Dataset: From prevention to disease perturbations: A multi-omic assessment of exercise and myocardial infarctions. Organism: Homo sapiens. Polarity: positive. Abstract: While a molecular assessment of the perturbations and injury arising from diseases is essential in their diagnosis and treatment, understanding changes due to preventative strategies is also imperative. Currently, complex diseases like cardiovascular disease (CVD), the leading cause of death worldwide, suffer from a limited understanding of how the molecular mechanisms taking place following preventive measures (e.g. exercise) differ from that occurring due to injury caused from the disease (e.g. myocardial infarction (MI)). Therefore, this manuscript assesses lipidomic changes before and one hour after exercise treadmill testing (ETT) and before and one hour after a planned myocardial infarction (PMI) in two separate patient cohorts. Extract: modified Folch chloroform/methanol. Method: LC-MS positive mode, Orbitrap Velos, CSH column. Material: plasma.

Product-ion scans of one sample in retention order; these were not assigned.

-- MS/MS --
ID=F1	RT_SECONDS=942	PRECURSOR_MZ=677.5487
> 184.1350 100.0
> 184.9964 17.5
> 186.0063 3.9
> 658.5594 10.4
> 659.5433 4.3

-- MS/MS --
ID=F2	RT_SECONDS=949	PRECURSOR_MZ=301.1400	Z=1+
> 97.1065 9.2
> 123.1393 8.7
> 168.2148 11.3
> 171.0557 68.9
> 189.0166 24.4
> 197.1403 19.3
> 205.0366 8.9
> 213.1813 10.6
> 215.2504 15.7
> 223.1688 10.0
> 227.1272 14.2
> 240.2808 51.3
> 241.1108 24.2
> 244.9616 100.0
> 256.1693 16.6
> 257.1294 9.4
> 259.0114 11.4
> 260.0277 10.1
> 273.2143 10.6
> 282.2072 41.4
> 283.1926 97.6
> 284.1256 31.8

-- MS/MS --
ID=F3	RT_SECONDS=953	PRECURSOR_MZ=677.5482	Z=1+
> 124.9996 3.2
> 184.0731 100.0
> 185.0767 28.9
> 186.0775 14.2

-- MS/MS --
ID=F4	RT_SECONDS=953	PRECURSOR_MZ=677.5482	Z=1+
> 183.9898 100.0
> 185.0147 31.2
> 186.0224 10.2
> 658.5694 5.0
> 659.5318 11.3

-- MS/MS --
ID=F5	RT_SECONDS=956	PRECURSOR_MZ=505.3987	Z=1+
> 139.0048 9.9
> 174.2243 6.8
> 283.2469 11.3
> 311.3188 11.7
> 351.1698 8.4
> 375.2702 8.3
> 378.4468 14.8
> 379.1273 7.8
> 395.1089 7.1
> 421.1854 10.8
> 445.2820 23.3
> 446.9508 42.3
> 449.4859 6.9
> 459.9185 9.6
> 461.6840 19.1
> 464.4396 9.1
> 469.5692 9.9
> 486.5773 31.3
> 487.4212 74.5
> 488.2535 35.5
> 496.2631 27.8
> 496.9919 100.0

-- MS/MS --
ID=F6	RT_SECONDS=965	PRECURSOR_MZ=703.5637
> 184.1441 100.0
> 184.9090 20.4
> 185.9446 4.1
> 684.6122 12.2
> 685.5460 4.9

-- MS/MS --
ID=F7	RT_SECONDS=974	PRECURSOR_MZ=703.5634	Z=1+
> 184.0622 100.0
> 185.0408 18.9
> 186.0105 3.1
> 684.5450 12.3
> 685.5252 4.6

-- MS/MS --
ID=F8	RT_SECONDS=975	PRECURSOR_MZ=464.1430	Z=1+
> 147.0662 7.2
> 149.0446 15.1
> 149.0619 4.2
> 151.0416 5.0
> 236.2390 3.7
> 341.0171 13.8
> 342.0194 14.3
> 343.0153 100.0
> 359.0296 4.9
> 360.0291 4.3
> 361.0255 37.4
> 374.8224 3.0
> 431.0880 21.3

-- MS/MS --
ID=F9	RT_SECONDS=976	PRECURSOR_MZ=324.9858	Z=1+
> 197.1535 36.5
> 215.2732 18.9
> 219.1318 35.9
> 225.1347 23.4
> 229.2254 24.0
> 239.2060 16.8
> 246.9936 15.4
> 253.2528 44.8
> 264.1768 21.3
> 265.0532 22.7
> 265.8813 17.1
> 267.0780 41.2
> 272.1731 40.9
> 275.2537 26.7
> 279.1844 83.8
> 280.2163 27.6
> 283.1408 62.5
> 288.8083 20.0
> 292.0990 25.1
> 293.2540 17.4
> 306.0914 94.4
> 307.1873 100.0

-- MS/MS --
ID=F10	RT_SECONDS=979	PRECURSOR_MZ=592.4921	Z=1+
> 265.1449 8.1
> 298.2770 100.0
> 299.0637 3.4
> 536.3995 24.3
> 574.4438 13.9
> 592.4863 47.9

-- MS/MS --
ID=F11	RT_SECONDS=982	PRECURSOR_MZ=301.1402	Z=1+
> 105.0726 8.8
> 114.1206 10.4
> 168.0305 7.8
> 170.9291 19.1
> 189.2044 15.2
> 195.0680 31.7
> 199.9681 12.4
> 219.2023 7.4
> 227.1698 25.9
> 240.0800 33.1
> 241.1486 21.7
> 242.1874 14.8
> 243.0130 21.3
> 245.1114 100.0
> 255.2657 22.4
> 259.0806 17.8
> 269.1037 6.8
> 270.9986 13.0
> 272.1651 18.0
> 282.2097 58.7
> 283.2155 84.2
> 284.2102 19.9

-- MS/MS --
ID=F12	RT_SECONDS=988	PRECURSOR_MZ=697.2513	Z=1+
> 104.0453 4.3
> 124.9541 5.3
> 146.9815 14.2
> 262.2527 17.2
> 263.2578 6.0
> 309.2793 7.9
> 333.7132 5.9
> 443.2362 12.9
> 447.7932 4.9
> 472.3405 5.8
> 500.4458 5.6
> 514.4589 100.0
> 548.1583 5.6
> 638.4492 45.5
> 646.0132 5.2
> 673.0866 6.2

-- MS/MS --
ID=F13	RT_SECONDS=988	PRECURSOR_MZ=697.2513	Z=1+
> 514.3894 3.8
> 516.4905 12.3
> 517.5290 3.4
> 637.4371 6.9
> 638.4383 100.0
> 678.6874 4.1
> 679.4667 15.2
> 680.3262 6.8

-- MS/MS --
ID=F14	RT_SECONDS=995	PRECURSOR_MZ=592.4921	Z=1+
> 265.1553 6.8
> 298.2704 100.0
> 535.5117 11.6
> 536.3934 93.3
> 564.4649 4.1
> 574.4456 20.6

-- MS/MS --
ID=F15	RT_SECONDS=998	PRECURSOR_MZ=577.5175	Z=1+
> 121.0567 4.7
> 135.0883 12.4
> 137.0738 8.9
> 149.1249 8.9
> 151.0956 6.4
> 153.1309 3.8
> 163.1069 6.0
> 165.1203 7.3
> 219.2146 5.2
> 221.2280 5.3
> 237.2010 19.8
> 239.1919 40.0
> 247.2439 19.9
> 265.2323 100.0
> 267.3107 7.7
> 321.2412 13.3
> 503.4779 18.9
> 521.5744 3.2
> 559.5615 4.0

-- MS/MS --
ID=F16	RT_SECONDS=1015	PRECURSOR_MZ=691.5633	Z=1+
> 124.9996 4.0
> 184.0732 100.0
> 185.0767 26.4
> 186.0775 10.9

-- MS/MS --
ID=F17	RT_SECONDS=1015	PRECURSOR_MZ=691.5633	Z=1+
> 184.1103 100.0
> 185.0112 20.4
> 185.9995 3.5
> 672.5780 10.7
> 673.5876 4.4

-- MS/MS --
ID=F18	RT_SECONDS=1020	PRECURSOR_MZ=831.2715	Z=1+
> 184.0248 100.0
> 185.1151 5.4
> 250.2488 23.9
> 251.2975 4.4
> 264.2239 3.9
> 488.5134 27.5
> 490.5679 5.5
> 506.4936 31.5
> 507.4999 8.1
> 646.4554 3.8
> 647.4964 17.4
> 648.5201 4.8
> 711.5667 5.7
> 770.5778 13.8
> 771.5634 89.6
> 772.5964 19.1

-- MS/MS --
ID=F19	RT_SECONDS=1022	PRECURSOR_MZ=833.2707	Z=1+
> 183.9754 100.0
> 185.0466 15.1
> 186.0112 4.4
> 250.3141 9.6
> 251.2783 6.9
> 264.9092 4.0
> 355.1581 8.5
> 384.4098 3.4
> 489.3363 9.9
> 506.4928 3.7
> 508.6564 4.6
> 648.6751 3.4
> 649.4958 5.7
> 669.8568 3.6
> 711.5516 6.4
> 712.5429 13.5
> 772.6085 9.4
> 773.5619 21.6
> 774.6279 6.8
> 790.5358 4.5
> 814.5878 4.3
> 815.7094 14.7

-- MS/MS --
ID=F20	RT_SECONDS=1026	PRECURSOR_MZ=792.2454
> 184.0721 100.0
> 281.0865 7.0
> 283.0694 3.6
> 355.0583 5.1
> 357.0932 4.3
> 371.1691 5.9
> 372.0315 4.4
> 373.0632 3.5
> 429.1472 8.8
> 430.1357 7.6
> 431.0833 12.4
> 447.1310 7.0
> 503.1732 13.7
> 504.1486 12.7
> 505.1467 27.1
> 521.1995 3.7
> 732.5649 4.4
> 741.5593 3.3
> 743.1387 43.6
> 757.1731 21.5
> 759.6260 4.2

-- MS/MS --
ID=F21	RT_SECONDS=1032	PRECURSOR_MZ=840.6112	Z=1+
> 184.0172 16.4
> 478.4530 3.1
> 524.2878 4.8
> 603.5514 5.1
> 627.5887 5.5
> 643.5870 4.3
> 657.4854 19.2
> 779.9308 3.0
> 780.7960 15.3
> 781.5175 100.0
> 782.6491 12.2
> 802.5411 19.1
> 803.6117 5.1
> 804.6175 3.7

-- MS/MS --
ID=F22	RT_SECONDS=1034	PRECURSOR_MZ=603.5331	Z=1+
> 133.1087 8.8
> 135.0927 11.2
> 137.1780 9.8
> 147.1318 11.0
> 149.1083 13.5
> 151.1880 7.0
> 161.1498 9.8
> 163.1188 18.2
> 175.1199 15.1
> 177.1886 9.9
> 189.1043 11.7
> 191.0940 6.9
> 245.1817 26.7
> 249.2314 16.2
> 263.1979 98.0
> 267.2172 44.9
> 301.1845 11.3
> 319.2333 94.2
> 341.2821 15.4
> 529.5453 32.1
> 547.4889 12.6
> 603.5378 100.0

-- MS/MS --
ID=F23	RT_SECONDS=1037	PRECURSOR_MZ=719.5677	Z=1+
> 184.0187 100.0
> 595.4387 19.8
> 701.5379 21.2

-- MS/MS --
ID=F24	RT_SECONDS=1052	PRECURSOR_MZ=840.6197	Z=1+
> 146.9817 14.6
> 184.0732 100.0
> 227.2010 3.3
> 502.3289 6.4
> 635.5000 5.5
> 657.4862 25.9

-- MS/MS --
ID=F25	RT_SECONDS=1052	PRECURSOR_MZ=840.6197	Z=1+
> 184.0580 8.4
> 502.3800 7.9
> 504.4753 3.2
> 546.3557 3.1
> 560.2198 3.4
> 655.6703 4.6
> 657.4288 29.2
> 778.6919 3.3
> 780.6234 36.4
> 781.5408 100.0
> 782.7211 20.8
> 793.7853 3.7
> 804.6010 29.3
> 805.7461 8.3
> 806.7100 3.1
> 808.7230 45.1
> 822.6774 10.1

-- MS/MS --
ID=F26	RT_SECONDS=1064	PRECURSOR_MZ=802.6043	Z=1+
> 146.9817 24.7
> 184.0733 100.0
> 185.0770 7.8
> 444.2187 9.4
> 445.2234 6.8
> 464.3165 4.2
> 502.3276 6.9
> 597.4894 5.3
> 618.5195 5.0
> 619.4641 37.7
> 619.5264 28.0
> 683.4537 5.3
> 743.5361 5.0

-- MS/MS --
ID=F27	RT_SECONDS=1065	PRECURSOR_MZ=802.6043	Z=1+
> 183.9917 7.1
> 502.3395 6.5
> 619.4805 13.2
> 683.4012 3.1
> 742.4047 7.1
> 743.4655 100.0
> 744.5778 5.4
> 766.5652 3.3
> 784.5677 4.6

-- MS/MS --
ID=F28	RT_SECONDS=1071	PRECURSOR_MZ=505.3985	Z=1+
> 223.0083 7.9
> 283.0112 12.1
> 299.0327 6.9
> 342.9903 11.8
> 355.0099 23.1
> 367.2866 5.7
> 407.1529 11.1
> 411.3223 8.2
> 417.2167 7.4
> 444.2426 5.8
> 445.2811 22.7
> 446.4375 7.5
> 447.2506 19.8
> 469.4510 6.5
> 474.3096 6.9
> 476.0204 6.3
> 486.7867 6.5
> 487.5444 58.2
> 488.4113 5.4
> 489.0924 6.8
> 496.7407 100.0
> 497.4515 30.8

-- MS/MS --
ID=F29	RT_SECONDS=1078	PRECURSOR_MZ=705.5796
> 184.0275 100.0
> 184.9968 19.9
> 686.5239 13.0
> 687.5494 3.6

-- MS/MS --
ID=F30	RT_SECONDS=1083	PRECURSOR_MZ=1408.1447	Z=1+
> 686.6327 3.7
> 703.7460 89.0
> 704.6182 100.0
> 705.5526 18.3
> 717.6313 3.6
> 718.6445 4.0
> 886.7561 51.1
> 887.6655 67.9
> 888.5974 18.2

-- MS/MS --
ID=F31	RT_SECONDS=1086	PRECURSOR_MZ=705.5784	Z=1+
> 184.1080 100.0
> 185.0346 20.5
> 686.6318 15.2

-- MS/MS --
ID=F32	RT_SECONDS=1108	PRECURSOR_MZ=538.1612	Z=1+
> 147.0655 38.0
> 149.0447 57.9
> 149.0621 12.2
> 151.0414 19.2
> 221.0841 15.3
> 223.0656 8.5
> 223.0763 7.8
> 281.0508 93.8
> 282.0515 46.7
> 283.0482 100.0
> 299.0612 38.6
> 300.0625 15.6
> 301.0588 43.0
> 326.9642 9.0
> 328.9628 21.2
> 341.0166 9.0
> 343.0156 21.8
> 346.9735 15.8
> 361.0256 8.9
> 415.0362 7.8
> 416.0362 11.2
> 417.0346 71.6

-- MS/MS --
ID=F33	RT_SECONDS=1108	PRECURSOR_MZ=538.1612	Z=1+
> 281.0391 10.8
> 282.0300 7.0
> 283.0321 11.9
> 504.1465 9.0
> 505.0873 43.3
> 520.1535 27.9
> 521.0965 100.0

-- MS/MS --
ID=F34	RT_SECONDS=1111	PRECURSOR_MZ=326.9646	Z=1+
> 139.1773 5.2
> 168.0927 8.3
> 175.1539 17.2
> 177.0069 5.9
> 198.1246 7.1
> 214.9420 5.1
> 221.0200 14.5
> 225.2635 13.7
> 239.9731 7.6
> 251.1655 100.0
> 271.0791 26.7
> 291.1848 17.9
> 292.1879 3.9
> 294.3403 4.0
> 308.1227 22.4
> 309.2160 52.5
> 309.9462 10.3

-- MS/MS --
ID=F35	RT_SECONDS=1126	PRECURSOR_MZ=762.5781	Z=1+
> 124.9995 3.6
> 184.0732 100.0
> 185.0768 41.1
> 186.0775 40.5
> 187.0809 7.1

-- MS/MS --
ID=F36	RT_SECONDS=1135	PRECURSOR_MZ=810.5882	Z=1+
> 184.0581 100.0
> 185.0287 19.7
> 186.0331 3.6
> 750.5682 10.2

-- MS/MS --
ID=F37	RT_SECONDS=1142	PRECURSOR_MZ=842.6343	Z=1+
> 146.9816 37.7
> 184.0732 46.9
> 513.2394 3.6
> 637.5189 21.8
> 659.5001 100.0
> 783.4926 14.6

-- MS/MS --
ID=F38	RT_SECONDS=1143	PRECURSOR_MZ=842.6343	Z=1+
> 659.4924 12.2
> 783.4434 100.0
> 784.5594 22.9

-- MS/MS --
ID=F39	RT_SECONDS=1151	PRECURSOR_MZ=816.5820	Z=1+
> 184.0090 100.0
> 506.3499 4.4
> 550.3126 14.8
> 673.6340 3.6
> 674.6206 3.8
> 756.5141 26.9
> 757.5035 15.4

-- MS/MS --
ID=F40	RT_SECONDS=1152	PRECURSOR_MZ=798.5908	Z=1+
> 184.0290 100.0
> 185.0294 22.3
> 186.0218 8.5
> 738.5600 3.5
> 739.5529 4.5

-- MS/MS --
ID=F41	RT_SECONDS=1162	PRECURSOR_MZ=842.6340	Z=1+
> 184.0376 7.1
> 782.4977 21.6
> 783.5975 47.6
> 784.6093 100.0

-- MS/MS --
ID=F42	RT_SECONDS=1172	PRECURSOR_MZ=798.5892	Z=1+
> 184.0309 100.0
> 185.0367 21.4
> 186.0431 8.0
> 755.6285 3.3
> 798.5986 7.4

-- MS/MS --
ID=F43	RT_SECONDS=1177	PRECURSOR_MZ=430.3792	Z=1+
> 136.0872 5.8
> 149.0996 3.2
> 163.1079 6.2
> 164.0970 62.0
> 165.0887 100.0
> 166.0469 11.4
> 177.0531 4.1
> 191.0856 4.1
> 205.1051 65.0
> 219.1032 5.8
> 387.3297 18.5
> 401.3133 8.8
> 402.3421 5.8
> 411.3713 8.7
> 412.3489 6.4

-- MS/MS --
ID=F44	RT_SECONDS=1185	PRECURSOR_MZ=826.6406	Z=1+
> 184.0607 79.9
> 462.3759 8.4
> 464.3210 14.5
> 502.3546 3.4
> 641.4892 3.5
> 643.4725 6.1
> 648.3882 3.4
> 764.6686 3.4
> 765.8691 3.1
> 766.9312 9.9
> 767.5637 100.0
> 768.6405 19.1
> 790.6619 10.2
> 791.4707 3.7
> 795.5978 4.5
> 808.7541 3.1

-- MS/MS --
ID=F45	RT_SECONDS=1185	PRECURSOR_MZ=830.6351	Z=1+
> 104.1071 3.4
> 146.9816 18.9
> 184.0731 86.8
> 185.0762 8.2
> 445.2689 6.2
> 625.5145 4.4
> 646.5527 13.3
> 647.4364 40.0
> 647.5592 100.0
> 771.5544 18.9

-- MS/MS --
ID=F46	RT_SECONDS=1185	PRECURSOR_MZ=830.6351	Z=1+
> 184.0714 3.2
> 504.3687 4.0
> 647.4467 22.2
> 770.5735 10.7
> 771.5577 100.0
> 772.5572 16.8

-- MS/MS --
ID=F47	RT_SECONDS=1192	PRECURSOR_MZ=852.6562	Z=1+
> 125.0000 4.1
> 146.9826 5.2
> 184.0732 100.0
> 185.0777 7.3
> 382.0000 3.6
> 490.3643 4.3
> 600.9399 3.1
> 611.5080 4.7
> 669.6027 5.7

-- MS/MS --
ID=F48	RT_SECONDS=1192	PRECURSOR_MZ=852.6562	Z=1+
> 184.1347 28.6
> 185.1042 3.5
> 464.4266 4.3
> 465.4569 3.5
> 478.5572 8.2
> 488.3660 3.6
> 490.4774 26.1
> 522.4904 5.8
> 579.4993 4.4
> 660.5392 6.0
> 668.6262 4.1
> 669.5628 21.0
> 701.2578 6.4
> 713.0819 4.4
> 792.6500 7.8
> 793.6436 100.0
> 794.6646 79.2
> 816.7238 18.2
> 817.6250 8.2
> 832.9145 7.7
> 834.2458 8.6
> 835.5870 11.8

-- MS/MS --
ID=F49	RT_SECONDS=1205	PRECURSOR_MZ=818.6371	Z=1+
> 184.0406 86.2
> 458.3143 5.5
> 758.5543 12.0
> 759.5627 28.2
> 760.6191 100.0

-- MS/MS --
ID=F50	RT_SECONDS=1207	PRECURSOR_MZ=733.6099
> 184.0926 100.0
> 185.0810 18.2
> 714.6701 13.1

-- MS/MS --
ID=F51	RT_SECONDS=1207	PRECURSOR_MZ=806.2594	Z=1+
> 184.0732 15.8
> 237.0792 100.0
> 238.0800 26.9
> 239.0760 27.9
> 311.0981 5.6
> 313.0955 3.2

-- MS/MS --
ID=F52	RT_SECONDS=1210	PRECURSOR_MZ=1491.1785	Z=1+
> 731.6570 54.7
> 732.6249 10.0
> 745.6464 3.1
> 760.6595 88.2
> 761.6336 15.2
> 774.6693 9.1
> 943.7004 100.0
> 944.6686 17.3

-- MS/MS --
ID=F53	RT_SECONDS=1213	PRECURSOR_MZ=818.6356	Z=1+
> 184.0440 19.5
> 759.8760 10.7
> 760.5819 100.0

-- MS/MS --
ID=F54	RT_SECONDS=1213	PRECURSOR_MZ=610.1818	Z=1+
> 147.0657 8.9
> 149.0448 14.6
> 221.0844 38.2
> 239.0950 6.8
> 266.9990 22.2
> 281.0512 28.7
> 285.0096 21.7
> 299.0618 11.2
> 326.9659 4.8
> 344.9768 3.5
> 355.0700 100.0
> 400.9847 20.2
> 415.0368 10.4
> 418.9952 3.4

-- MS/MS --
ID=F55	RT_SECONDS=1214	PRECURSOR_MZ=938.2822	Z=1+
> 147.0656 7.7
> 149.0449 13.0
> 202.1422 3.6
> 207.0322 8.5
> 221.0839 9.8
> 223.0635 10.3
> 225.0423 13.7
> 237.0792 72.9
> 266.9987 30.6
> 281.0513 53.7
> 285.0099 26.8
> 299.0617 17.4
> 341.0179 55.5
> 355.0698 100.0
> 359.0286 27.7
> 386.1252 3.5
> 396.7033 3.3
> 415.0417 6.6
> 429.0896 15.6
> 522.2722 4.1
> 524.2681 3.5
> 616.6588 3.2

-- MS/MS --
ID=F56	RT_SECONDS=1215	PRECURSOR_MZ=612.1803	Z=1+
> 147.0655 16.2
> 149.0447 27.7
> 221.0842 48.3
> 222.0850 13.5
> 223.0806 20.8
> 239.0946 10.0
> 266.9986 26.1
> 267.9992 10.9
> 268.9959 19.6
> 281.0508 31.0
> 282.0512 16.1
> 283.0480 22.8
> 285.0093 25.2
> 286.0095 10.3
> 287.0064 19.9
> 299.0613 12.8
> 355.0698 64.8
> 356.0703 42.5
> 357.0672 100.0
> 400.9833 9.6
> 402.9824 30.2
> 417.0345 12.0

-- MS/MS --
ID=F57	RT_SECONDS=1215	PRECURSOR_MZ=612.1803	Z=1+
> 221.0578 4.3
> 281.0499 4.3
> 283.0344 3.9
> 355.1207 53.9
> 356.1050 35.4
> 357.0675 100.0
> 373.0903 5.2
> 579.0892 9.1
> 595.1338 3.6

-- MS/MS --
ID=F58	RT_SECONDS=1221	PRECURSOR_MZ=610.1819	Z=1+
> 147.0656 7.4
> 149.0448 12.4
> 221.0842 33.6
> 239.0949 6.1
> 266.9989 17.1
> 281.0510 24.0
> 285.0095 15.9
> 299.0616 8.9
> 326.9658 3.8
> 355.0699 100.0
> 400.9844 17.4
> 415.0365 10.2

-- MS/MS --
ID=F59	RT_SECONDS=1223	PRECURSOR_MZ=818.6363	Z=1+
> 184.0226 100.0
> 504.4044 23.2
> 505.4505 11.1
> 506.4115 16.9
> 507.4643 5.6
> 516.9534 3.6
> 526.3069 19.9
> 527.3079 3.5
> 552.3505 12.3
> 603.6940 6.8
> 635.6315 7.9
> 665.9643 9.7
> 666.5792 3.2
> 676.0544 45.3
> 677.1697 56.4
> 678.0408 3.7
> 758.6921 6.8
> 759.6514 61.6
> 760.8005 8.1

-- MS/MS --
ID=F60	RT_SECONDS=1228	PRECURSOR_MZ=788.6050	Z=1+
> 184.0877 100.0
> 185.1075 25.0
> 186.0477 10.4
